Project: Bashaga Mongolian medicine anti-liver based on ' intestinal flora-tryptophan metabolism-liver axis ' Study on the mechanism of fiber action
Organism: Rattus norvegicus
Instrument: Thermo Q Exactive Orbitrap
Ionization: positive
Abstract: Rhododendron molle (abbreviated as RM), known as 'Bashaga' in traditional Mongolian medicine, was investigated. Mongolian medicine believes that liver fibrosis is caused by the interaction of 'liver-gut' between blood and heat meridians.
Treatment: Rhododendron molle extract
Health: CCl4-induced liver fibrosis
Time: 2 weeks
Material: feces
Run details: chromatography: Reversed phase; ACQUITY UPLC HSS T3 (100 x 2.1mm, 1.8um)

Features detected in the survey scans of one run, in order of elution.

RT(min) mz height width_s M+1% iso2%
0.07 141.9588 8.4e7 69 - -
0.07 139.9634 5.4e6 49 - -
0.07 276.8967 3.5e6 10 - -
0.28 130.9666 3.8e6 22 - -
0.61 130.9666 3.3e6 13 - -
1.15 151.0353 3.2e7 13 4 15
1.15 100.0249 1.3e7 13 3 24
1.15 125.9865 8.9e6 13 4 -
1.15 255.9388 6.6e6 13 - -
1.15 123.0406 6.2e6 10 12 12
1.15 152.0361 4.0e6 13 7 6
1.15 273.9494 3.5e6 13 - -
1.18 128.0195 1.8e8 13 3 15
1.18 110.0091 1.1e8 13 3 1
1.18 218.9837 6.4e7 8 24 27
1.18 241.9995 2.9e7 10 26 28
1.18 129.0203 2.4e7 13 8 7
1.18 200.9730 1.8e7 8 22 26
1.18 111.0099 1.4e7 13 6 4
1.18 146.0299 1.4e7 13 3 15
1.18 232.9229 1.3e7 13 14 12
1.18 105.0037 9.8e6 10 15 21
1.18 216.9507 9.5e6 10 11 13
1.18 234.9612 5.8e6 10 9 12
1.18 223.9889 5.4e6 10 25 24
1.18 250.9334 4.8e6 13 14 17
1.18 286.9584 3.1e6 8 - -
1.18 118.0352 2.8e6 13 14 22
1.25 147.1129 2.0e7 11 7 -
1.36 209.1286 7.1e6 9 11 -
1.36 255.1452 4.8e6 15 11 -
1.47 104.1075 1.7e7 9 5 -
1.47 120.0659 5.5e6 11 - -
1.47 203.0528 4.1e6 9 - -
1.47 131.9300 3.3e6 11 - -
1.47 319.1613 3.3e6 13 12 -
1.50 148.0605 5.1e7 9 5 -
1.50 130.0501 1.8e7 9 5 -
1.50 280.9955 6.3e6 11 7 5
1.54 159.0766 1.8e7 11 7 -
1.54 176.1031 1.6e7 11 7 -
1.54 118.0866 3.5e6 11 - -
1.54 162.1125 3.0e6 6 - -
1.61 250.9849 1.4e7 11 6 6
1.61 112.0510 6.1e6 9 - -
1.61 148.0969 4.1e6 11 7 -
1.61 265.1119 3.9e6 9 11 -
1.61 173.0423 2.9e6 11 - -
1.65 192.9796 6.6e6 9 - -
1.68 132.1021 7.0e7 9 6 -
1.72 116.0709 1.6e7 9 6 -
1.72 204.0868 2.7e6 11 - -
1.72 146.1177 2.6e6 13 - -
1.75 141.0659 2.7e7 13 6 -
1.75 144.1020 7.6e6 13 8 -
1.75 189.1234 6.9e6 11 6 -
1.75 138.0551 4.4e6 11 7 -
1.79 212.1030 7.6e6 13 11 -
1.94 139.9634 4.3e6 37 - -
1.94 128.9510 3.4e6 41 2 -
2.19 139.9634 4.1e6 39 4 13
2.19 212.1030 3.3e6 11 10 -
2.33 118.0866 9.0e6 13 5 -
2.44 136.0619 3.3e7 9 5 -
2.44 186.0874 4.6e6 9 6 16
2.44 290.1346 4.4e6 11 10 5
2.44 152.0568 3.8e6 6 - -
2.48 113.0350 8.7e6 11 5 -
2.48 212.9594 3.3e6 9 - -
2.58 124.0396 4.1e7 11 - -
2.58 139.0503 1.0e7 9 7 1
2.58 150.0584 9.4e6 9 - -
2.58 155.0816 7.2e6 11 7 1
2.58 133.0319 3.2e6 6 - -
2.69 139.9634 3.8e6 8 - -
2.73 160.1333 5.3e7 8 9 -
2.73 153.0409 2.8e7 8 5 -
2.73 166.0725 2.5e7 8 7 -
2.73 230.1864 2.4e7 6 11 -
2.73 176.1283 8.6e6 10 - -
2.73 192.1596 5.1e6 8 - -
2.73 260.1242 4.7e6 10 - -
2.73 232.1544 3.7e6 8 - -
2.73 156.0656 3.0e6 10 - -
2.76 137.0460 6.1e7 11 5 -
2.76 204.1345 2.1e7 8 8 4
2.76 182.0814 1.9e7 11 8 -
2.76 299.1602 4.8e6 10 12 -
2.80 174.1239 8.4e6 11 8 -
2.80 252.1092 7.4e6 8 - -
2.80 136.0620 7.1e6 8 - -
2.80 136.0759 6.9e6 8 - -
2.80 165.0548 6.2e6 8 - -
2.80 276.1080 3.9e6 11 - -
2.80 152.0569 2.9e6 11 - -
2.83 132.1022 5.6e7 11 6 -
2.83 196.0971 3.4e7 9 11 -
2.83 209.1287 5.8e6 11 9 -
2.83 230.1137 3.2e6 11 - -
2.83 434.1892 3.2e6 9 - -
2.83 239.1391 2.8e6 15 - -
2.83 190.1440 2.6e6 11 - -
2.87 113.9641 3.3e7 62 2 3
2.87 184.0607 1.1e7 11 8 -
2.87 150.0916 4.7e6 9 - -
2.87 166.0501 3.8e6 9 - -
2.87 127.0505 3.8e6 9 - -
2.87 362.1600 3.8e6 6 21 -
2.87 160.0759 2.6e6 6 - -
2.90 174.1491 5.8e6 9 - -
2.90 210.1127 5.2e6 17 10 -
2.90 269.1497 2.9e6 19 - -
2.94 167.0566 5.1e6 9 - -
2.97 226.1076 8.9e6 9 11 -
2.97 158.0814 6.9e6 11 7 -
3.01 166.0866 2.8e7 9 10 -
3.01 120.0812 2.7e7 9 8 -
3.01 220.1183 9.1e6 11 10 -
3.01 182.9854 9.0e6 64 4 -
3.01 223.1444 7.9e6 9 14 -
3.01 346.1652 5.6e6 9 18 -
3.01 283.1655 3.3e6 11 - -
3.05 128.1437 4.2e6 9 - -
3.05 229.1550 3.1e6 9 - -
3.08 271.1655 1.6e7 9 12 -
3.12 295.1656 9.6e6 9 17 -
3.12 162.0552 6.9e6 9 8 -
3.12 208.0607 4.5e6 9 - -
3.12 240.1233 4.1e6 9 - -
3.15 188.0709 5.4e6 7 - -
3.19 325.1760 8.4e6 9 17 -
3.19 310.1473 6.3e6 7 15 -
3.26 144.0810 7.6e6 9 - -
3.33 208.0607 7.4e7 9 12 -
3.33 122.0968 3.4e7 8 8 -
3.33 258.2065 1.3e7 8 13 -
3.33 275.1391 4.1e6 8 - -
3.33 141.9588 3.8e6 25 - -
3.33 461.2285 3.7e6 9 - -
3.33 230.0426 3.5e6 9 - -
3.37 162.0551 5.9e7 9 10 -
3.37 190.0501 1.1e7 9 10 -
3.37 172.5202 7.8e6 9 12 -
3.37 303.0064 5.7e6 9 - -
3.37 439.1866 5.3e6 9 26 -
3.37 231.1130 3.1e6 9 13 8
3.44 130.1593 2.3e8 11 0 -
3.44 154.9904 3.0e7 58 4 -
3.44 131.1626 2.1e7 11 4 -
3.44 475.3256 7.3e6 6 27 -
3.44 169.9775 2.8e6 73 - -
3.47 135.1170 6.4e6 6 - -
3.47 227.1279 5.5e6 11 - -
3.47 365.2325 5.2e6 21 20 -
3.47 179.0704 4.5e6 9 - -
3.47 340.0845 4.4e6 9 - -
3.47 163.1119 3.8e6 21 - -
3.47 326.1051 3.7e6 6 - -
3.47 191.1068 3.6e6 11 - -
3.47 209.1174 3.1e6 13 - -
3.47 306.1912 2.8e6 9 - -
3.51 195.1382 3.1e6 11 - -
3.58 396.8017 3.4e7 8 47 -
3.58 453.3438 2.5e7 11 49 -
3.58 340.2596 2.3e7 8 36 -
3.58 701.4932 2.2e7 8 40 9
3.58 679.5113 2.1e7 8 40 9
3.58 792.5952 1.5e7 11 44 12
3.58 192.0656 1.2e7 8 10 -
3.58 146.0602 7.7e6 8 10 -
3.58 198.1279 6.4e6 8 - -
3.58 468.3072 3.4e6 13 26 -
3.58 193.1226 2.8e6 13 - -
3.62 814.5772 1.5e7 8 51 13
3.62 509.8861 8.7e6 8 59 -
3.62 927.6617 5.4e6 8 52 -
3.62 905.6795 5.3e6 8 57 13
3.65 593.3335 5.5e6 10 38 -
3.65 651.3026 4.0e6 10 32 -
3.69 595.3491 9.5e7 10 38 8
3.69 110.0205 1.6e7 77 - -
3.69 218.2117 1.4e7 8 - -
3.69 203.1433 6.1e6 8 - -
3.69 249.1486 5.0e6 8 20 -
3.69 159.1170 5.0e6 8 11 -
3.69 267.1592 4.8e6 8 18 -
3.69 452.3117 3.9e6 10 27 -
3.69 221.1538 2.9e6 10 - -
3.69 364.2330 2.8e6 10 - -
3.72 164.0708 1.0e7 8 - -
3.72 262.2379 4.3e6 8 - -
3.72 219.0654 2.9e6 10 - -
3.76 180.1021 6.5e6 13 9 -
3.76 281.1174 5.1e6 8 - -
3.76 149.0599 3.8e6 13 - -
3.76 349.2376 3.7e6 17 22 -
3.79 305.1861 8.9e6 11 18 8
3.79 313.1071 8.4e6 13 21 -
3.79 295.0967 7.6e6 9 17 -
3.83 172.2061 4.1e6 9 - -
3.86 381.3110 2.9e7 9 21 -
3.86 244.2272 3.0e6 9 - -
3.86 417.3322 2.9e6 19 25 -
3.93 401.3375 5.3e6 15 21 -
3.97 377.2799 3.2e6 15 23 -
4.01 246.2429 1.4e7 6 16 -
4.01 345.1698 1.2e7 11 18 -
4.01 363.1802 3.5e6 11 - -
4.01 909.4253 3.0e6 9 54 -
4.04 395.2906 3.2e7 9 22 -
4.04 399.3219 7.5e6 11 24 -
4.04 148.0758 4.9e6 6 - -
4.04 290.2690 3.4e6 9 - -
4.04 457.3315 3.0e6 15 31 -
4.11 379.2955 9.4e7 11 23 2
4.11 383.3267 2.5e7 11 22 -
4.11 327.2319 8.3e6 9 23 -
4.11 345.2425 8.3e6 9 22 -
4.11 365.3163 6.3e6 9 20 -
4.11 375.3217 3.3e6 17 20 -
4.11 387.2529 2.9e6 26 28 -
4.15 359.3268 5.7e6 9 20 -
4.15 361.2847 3.9e6 11 23 -
4.15 429.3000 3.0e6 30 - -
4.15 351.2528 2.8e6 13 - -
4.22 200.2451 5.0e6 9 - -
4.22 200.2498 3.7e6 9 - -
4.26 200.2373 1.2e9 11 14 1
4.26 389.2684 2.4e7 11 24 -
4.26 462.4627 4.9e6 9 - -
4.26 435.4438 4.7e6 9 - -
4.26 405.2636 3.7e6 24 - -
4.26 201.2352 2.8e6 9 - -
4.29 371.2579 1.7e7 11 21 -
4.29 353.2473 6.9e6 11 27 -
4.29 363.2528 6.5e6 11 21 -
4.29 407.2792 4.2e6 15 - -
4.29 401.3373 4.0e6 11 28 -
4.29 363.3004 3.0e6 17 23 -
4.29 369.2251 2.7e6 11 - -
4.29 408.3947 2.6e6 9 - -
4.33 293.2109 4.2e6 13 18 -
4.33 311.2215 3.9e6 9 - -
4.36 307.2015 3.7e7 9 17 -
4.36 329.1834 6.8e6 9 20 -
4.36 164.1071 3.0e6 9 - -
4.40 381.3110 3.7e7 11 22 2
4.44 385.3423 1.8e7 11 24 3
4.44 817.5814 5.1e6 9 - -
4.44 297.2423 3.0e6 11 - -
4.44 279.2318 2.9e6 9 - -
4.51 333.2422 3.4e6 17 24 -
4.58 243.1015 3.1e6 6 - -
4.62 373.2735 4.1e8 11 26 3
4.62 355.2629 2.9e8 9 25 3
4.62 391.2839 4.0e7 9 27 4
4.62 337.2523 2.5e7 9 26 -
4.62 285.6642 1.8e7 11 33 -
4.62 817.5813 1.4e7 9 48 16
4.62 431.2767 6.8e6 9 28 -
4.62 343.2631 6.8e6 11 21 -
4.62 469.2948 5.7e6 11 54 -
4.62 159.1169 4.8e6 11 - -
4.62 491.3348 4.0e6 9 27 -
4.62 365.3164 3.9e6 9 25 -
4.62 313.2160 3.8e6 11 28 -
4.62 489.3205 3.6e6 17 - -
4.62 632.4114 3.5e6 9 84 -
4.62 345.2787 3.4e6 9 - -
4.62 359.1850 3.4e6 9 - -
4.62 383.3265 3.4e6 11 24 -
4.62 293.6503 3.1e6 11 35 -
4.62 319.2420 2.8e6 11 - -
4.65 274.2739 1.1e8 8 16 -
4.65 260.2583 7.6e6 8 17 -
4.65 431.3156 6.6e6 11 24 -
4.65 413.3049 3.9e6 13 23 -
4.65 359.1488 3.0e6 8 - -
4.65 485.3257 2.6e6 11 31 -
4.69 318.3002 2.6e7 11 20 -
4.69 230.2478 5.2e6 9 13 -
4.69 407.2792 4.0e6 8 27 -
4.69 347.2216 3.1e6 11 - -
4.72 228.2686 1.0e7 9 15 -
4.72 290.2688 7.0e6 9 - -
4.72 439.3200 3.9e6 17 - -
4.76 275.1277 3.5e6 9 - -
4.76 459.3471 2.8e6 24 30 -
4.79 316.2846 9.2e6 9 19 -
4.79 441.3364 7.9e6 13 29 -
4.79 469.3314 3.6e6 11 29 -
4.79 423.3257 3.2e6 13 26 -
4.83 329.2474 2.4e7 11 25 -
4.83 347.2580 4.8e6 11 26 -
4.83 279.2319 2.7e6 17 18 -
4.83 209.1537 2.7e6 9 - -
4.83 355.2458 2.6e6 21 - -
4.86 387.3581 6.9e6 9 21 -
4.86 482.3301 6.6e6 9 33 -
4.86 442.3014 2.7e6 11 - -
4.90 285.6643 8.4e6 11 29 -
4.90 302.2689 7.8e6 9 17 -
4.94 391.2840 4.1e7 11 26 3
4.94 473.3262 9.6e6 11 29 -
4.94 427.3208 4.3e6 11 27 -
4.94 455.3156 3.4e6 13 30 -
5.01 343.2955 6.6e6 9 21 -
5.04 242.2842 2.8e6 9 - -
5.12 345.0870 2.6e6 9 - -
5.15 274.2740 1.1e7 11 15 -
5.15 387.2529 8.4e6 11 28 -
5.15 405.2635 4.7e6 11 26 -
5.15 459.3473 4.3e6 11 29 -
5.23 423.3218 2.0e7 11 23 -
5.23 389.2685 1.9e7 11 26 -
5.23 445.3042 7.1e6 9 26 -
5.23 228.2687 5.7e6 11 13 -
5.23 423.2743 3.6e6 9 25 -
5.23 413.3737 2.6e6 9 24 -
5.26 457.3312 7.1e6 17 32 -
5.26 439.3207 5.5e6 22 33 -
5.30 149.0235 6.2e6 13 7 -
5.33 425.3411 1.0e7 17 31 -
5.33 111.0395 4.7e6 52 - -
5.33 407.3307 2.9e6 17 33 -
5.33 595.3485 2.8e6 9 36 -
5.37 471.3469 9.4e6 9 33 -
5.37 453.3362 6.7e6 9 32 -
5.37 330.2638 4.9e6 9 - -
5.37 485.3259 3.7e6 11 31 -
5.37 500.3429 3.3e6 11 24 -
5.37 268.2634 3.0e6 11 18 -
5.48 443.3516 9.0e6 11 31 5
5.48 367.3316 5.3e6 9 - -
5.51 375.2889 8.7e7 9 26 4
5.51 302.3051 1.5e7 9 17 -
5.51 102.0343 1.3e7 110 - -
5.51 318.3000 8.5e6 11 15 -
5.51 111.0395 5.5e6 11 - -
5.51 407.2791 4.1e6 17 21 -
5.51 429.2608 3.2e6 15 24 -
5.55 459.2830 2.6e6 9 31 23
5.58 346.3317 2.9e6 8 - -
5.62 288.2895 1.1e8 13 17 1
5.62 270.2790 9.3e6 10 17 -
5.62 119.0857 5.0e6 6 - -
5.62 413.2661 3.5e6 6 - -
5.62 489.3195 3.4e6 15 - -
5.62 443.2401 3.1e6 8 - -
5.62 332.3151 2.9e6 13 15 -
5.62 125.9864 2.7e6 56 - -
5.65 357.2786 2.5e9 8 26 3
5.65 339.2681 7.8e7 8 26 3
5.65 221.1535 6.6e7 8 15 -
5.65 161.1325 3.4e7 8 13 -
5.65 275.2004 2.3e7 8 19 -
5.65 175.1482 1.6e7 8 14 -
5.65 135.1169 1.4e7 8 11 -
5.65 321.2575 1.3e7 8 24 -
5.65 243.2106 1.3e7 8 19 -
5.65 247.1691 1.2e7 8 23 -
5.65 344.3161 1.1e7 8 - -
5.65 189.1637 9.4e6 8 19 -
5.65 207.1379 9.0e6 8 18 -
5.65 215.1794 7.9e6 8 23 -
5.65 785.5912 7.8e6 8 49 -
5.65 608.4192 7.7e6 10 94 -
5.65 147.1168 7.4e6 8 13 -
5.65 804.5649 7.1e6 8 125 -
5.65 133.1013 7.0e6 8 12 -
5.65 149.1325 6.9e6 10 10 -
5.65 229.1950 6.8e6 8 23 -
5.65 373.2001 6.7e6 8 26 -
5.65 203.1794 6.6e6 8 12 -
5.65 195.1380 6.3e6 8 11 12
5.65 289.2161 6.1e6 10 27 -
5.65 261.1847 6.0e6 8 20 -
5.65 233.1534 5.9e6 8 - -
5.65 235.1691 5.7e6 13 16 -
5.65 201.1637 5.4e6 8 14 -
5.65 203.1430 5.4e6 8 8 -
5.65 118.0654 5.3e6 10 - -
5.65 181.1222 5.1e6 10 7 -
5.65 257.2261 4.3e6 8 25 -
5.65 391.2106 3.9e6 8 - -
5.65 358.2585 3.8e6 10 - -
5.65 121.1015 3.8e6 10 - -
5.65 447.2182 3.6e6 8 26 74
5.65 163.1481 3.5e6 10 - -
5.65 616.4050 3.5e6 8 - -
5.65 441.3363 3.2e6 13 - -
5.65 159.1169 2.7e6 10 - -
5.65 301.2157 2.7e6 13 25 -
5.65 326.3052 2.7e6 6 30 -
5.65 185.1325 2.6e6 8 - -
5.69 281.2474 8.1e6 8 27 -
5.69 475.3395 5.5e6 13 32 -
5.69 431.2762 4.4e6 8 30 -
5.69 263.2368 4.0e6 8 - -
5.69 299.2580 3.1e6 6 - -
